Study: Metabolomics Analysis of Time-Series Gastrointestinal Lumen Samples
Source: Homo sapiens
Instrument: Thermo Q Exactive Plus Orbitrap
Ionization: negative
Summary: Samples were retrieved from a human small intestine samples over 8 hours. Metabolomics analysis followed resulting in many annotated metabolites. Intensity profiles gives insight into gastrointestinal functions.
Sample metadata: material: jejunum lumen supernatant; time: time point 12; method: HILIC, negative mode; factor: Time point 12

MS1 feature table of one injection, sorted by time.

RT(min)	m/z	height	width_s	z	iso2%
1.47	179.033	1.7e5	9	-	-
1.47	349.022	1.1e5	2	-	-
1.47	167.070	1.0e5	3	-	-
1.47	162.018	8.3e4	2	-	-
1.47	439.069	5.6e5	2	1	-
1.47	192.969	4.5e5	2	2	-
1.47	237.076	1.3e5	2	-	-
1.47	202.017	8.3e4	2	-	-
1.47	495.277	7.9e4	4	1	-
1.48	163.038	1.6e5	2	-	-
1.48	473.020	1.1e5	2	-	-
1.48	178.049	7.8e4	2	-	-
1.49	247.027	7.7e4	1	-	-
1.50	506.089	5.6e5	2	1	-
1.50	134.863	3.2e5	20	-	-
1.50	134.893	2.2e5	2	-	-
1.50	165.018	1.6e5	3	-	-
1.50	427.214	1.6e5	2	-	-
1.50	132.866	5.1e5	7	-	-
1.50	188.985	3.2e5	1	-	-
1.50	214.143	3.2e5	2	-	-
1.50	389.090	2.9e5	2	-	-
1.50	435.058	1.8e5	1	-	-
1.50	243.086	1.6e5	2	-	-
1.50	62.752	1.6e5	1	-	-
1.50	79.954	1.5e5	2	-	-
1.50	182.044	1.5e5	2	-	-
1.50	483.013	1.3e5	2	-	-
1.50	297.999	1.3e5	2	-	-
1.51	185.080	4.8e5	2	-	-
1.51	112.998	2.1e5	2	-	-
1.51	65.005	1.5e5	2	-	-
1.51	509.256	1.4e5	2	-	-
1.51	173.080	1.2e5	3	-	-
1.51	159.065	9.3e4	2	-	-
1.52	457.025	5.8e5	2	-	-
1.52	513.287	5.7e5	2	1	-
1.52	511.326	4.6e5	2	-	-
1.52	399.183	3.7e5	2	-	-
1.52	567.298	3.7e5	2	-	-
1.52	495.331	3.3e5	2	-	-
1.52	441.284	3.2e5	2	-	-
1.52	553.319	3.1e5	2	-	-
1.52	565.282	2.7e5	2	-	-
1.52	280.123	2.7e5	2	-	-
1.52	223.060	2.7e5	3	-	-
1.52	169.049	2.3e5	6	-	-
1.52	511.271	2.2e5	2	-	-
1.52	439.268	2.2e5	2	-	-
1.52	153.054	2.2e5	2	-	-
1.52	467.300	2.1e5	2	-	-
1.52	493.315	2.1e5	2	-	-
1.52	313.118	2.0e5	3	-	-
1.52	308.136	1.8e5	2	-	-
1.52	166.049	1.7e5	2	-	-
1.52	96.958	1.6e5	5	-	-
1.52	347.123	1.6e5	2	-	-
1.52	513.341	1.5e5	2	-	-
1.52	497.347	1.4e5	2	-	-
1.52	465.284	1.4e5	2	-	-
1.52	491.300	1.3e5	2	-	-
1.52	307.081	1.3e5	3	-	-
1.52	437.252	1.3e5	2	-	-
1.52	497.292	1.3e5	2	-	-
1.52	597.270	1.3e5	2	-	-
1.52	541.318	1.3e5	2	-	-
1.52	469.315	1.2e5	2	-	-
1.52	539.303	1.1e5	3	-	-
1.52	385.167	1.1e5	3	-	-
1.52	521.347	1.0e5	2	-	-
1.52	537.287	8.2e4	3	-	-
1.52	269.129	7.8e4	2	-	-
1.53	253.133	5.5e5	2	1	-
1.53	329.149	1.9e5	2	1	-
1.53	181.049	1.7e5	2	-	-
1.53	136.861	1.3e5	20	-	-
1.53	529.317	8.5e4	1	-	-
1.54	232.930	8.2e4	18	1	-
1.54	287.055	7.5e4	2	-	-
1.54	187.940	2.5e5	19	-	-
1.54	211.046	2.0e5	2	-	-
1.54	193.060	1.6e5	2	-	-
1.54	160.840	8.3e4	7	-	-
1.54	299.139	7.7e4	2	-	-
1.55	65.013	2.7e5	11	-	-
1.55	436.305	1.3e5	2	1	-
1.56	95.023	3.7e5	2	-	-
1.56	89.023	3.1e5	3	-	-
1.56	144.922	4.5e5	1	-	-
1.56	112.984	3.9e5	3	1	-
1.57	185.044	1.4e5	5	1	-
1.58	191.018	1.2e5	9	-	-
1.58	221.902	1.1e5	8	-	-
1.58	140.984	9.8e4	15	-	-
1.58	132.866	3.4e5	1	-	-
1.58	199.027	2.1e5	2	1	-
1.58	160.934	1.7e5	8	-	-
1.58	134.893	1.5e5	2	-	-
1.58	188.998	9.7e4	2	-	-
1.58	112.984	4.3e5	1	-	-
